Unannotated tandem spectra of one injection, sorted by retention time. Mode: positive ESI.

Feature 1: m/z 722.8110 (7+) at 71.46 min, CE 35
strong (>30%): 812.681 1961.651
medium (5-30%): 691.574 781.270 795.131 797.775 803.804 809.899 1925.630 1980.489 1988.744 1994.145 1999.059
weak (<5%): 706.714 711.743 712.977 761.425 764.440 815.950 1945.642 1950.302 1969.121

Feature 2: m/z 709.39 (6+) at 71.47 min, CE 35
strong (>30%): 781.557 795.647 801.392 976.561 1963.609 1968.451 1973.537 1984.008
medium (5-30%): 692.341 761.748 764.522 776.327 798.408 802.262 827.948 951.830 1001.427 1880.021 1916.450 1938.019 1954.251 1961.706

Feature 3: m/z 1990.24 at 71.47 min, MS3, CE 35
strong (>30%): 1967.272 1976.540 1979.550
medium (5-30%): 1809.929 1871.988 1916.964 1926.001 1937.587 1941.882 1951.257 1952.599 1955.944 1957.782 1959.436 1964.033 1969.099 1969.734 1972.151 1974.659 1980.371 1983.585 1987.868

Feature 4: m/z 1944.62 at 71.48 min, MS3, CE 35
strong (>30%): 1867.378 1892.946 1921.937 1936.849
medium (5-30%): 1808.952 1826.259 1864.147 1865.731 1874.737 1901.524 1905.649 1912.975 1913.776 1915.230 1917.654 1918.406 1919.861 1925.429 1927.473 1929.083 1940.272 1942.794

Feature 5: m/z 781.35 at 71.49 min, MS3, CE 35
strong (>30%): 597.133 727.317 733.353 762.040
medium (5-30%): 327.204 356.000 757.933
weak (<5%): 687.250 760.957

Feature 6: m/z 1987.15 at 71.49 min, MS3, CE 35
strong (>30%): 1961.980 1979.896 1981.041 1982.591
medium (5-30%): 1817.157 1865.130 1902.062 1923.992 1927.470 1928.352 1941.275 1956.914 1963.244 1965.993 1973.247 1974.074 1974.797 1977.572 1978.831 1983.605
weak (<5%): 1786.002 1976.342

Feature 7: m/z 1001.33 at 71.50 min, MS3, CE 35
strong (>30%): 623.899 808.000 827.195 837.927 882.344 907.691 915.458 940.036 941.108 947.515 951.827 964.044 969.816 975.162
medium (5-30%): 606.094 725.559 790.434 810.541 883.267 944.977 976.616 977.254

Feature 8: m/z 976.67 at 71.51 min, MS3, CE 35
strong (>30%): 596.999 827.860 882.429 891.069 926.607
medium (5-30%): 353.049 550.498 708.256 941.598 965.386

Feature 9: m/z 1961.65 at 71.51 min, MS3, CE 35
strong (>30%): 1927.495
medium (5-30%): 1802.899 1909.646 1914.398 1922.562 1925.002 1928.688 1942.859 1948.835 1950.288
weak (<5%): 1843.635 1850.656 1856.932 1888.271 1893.262 1908.605 1911.613 1921.537 1939.970 1942.110 1956.243 1956.850

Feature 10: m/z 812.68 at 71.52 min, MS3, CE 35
strong (>30%): 784.619 786.601 793.348
medium (5-30%): 257.556 674.620

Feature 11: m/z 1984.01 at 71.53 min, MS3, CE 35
strong (>30%): 1890.228 1928.362 1971.662
medium (5-30%): 1856.220 1901.625 1902.833 1910.227 1912.583 1916.410 1922.679 1926.350 1936.627 1938.569 1948.913 1954.834 1956.632 1961.884 1963.849 1966.058 1966.824 1977.646 1981.198

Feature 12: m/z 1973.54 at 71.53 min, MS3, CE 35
strong (>30%): 1886.831 1903.282 1945.295 1950.447 1951.347 1955.879 1959.128 1960.921 1966.807
medium (5-30%): 1799.510 1800.953 1877.677 1888.374 1889.329 1895.185 1907.410 1913.689 1927.205 1936.392 1937.219 1948.427
weak (<5%): 1866.870

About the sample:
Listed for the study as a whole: food metagenome, blank sample
Mass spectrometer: LTQ-FT (Thermo Fisher Scientific)
Run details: organism: food metagenome; food: Cheese (Parmesan)
Dataset: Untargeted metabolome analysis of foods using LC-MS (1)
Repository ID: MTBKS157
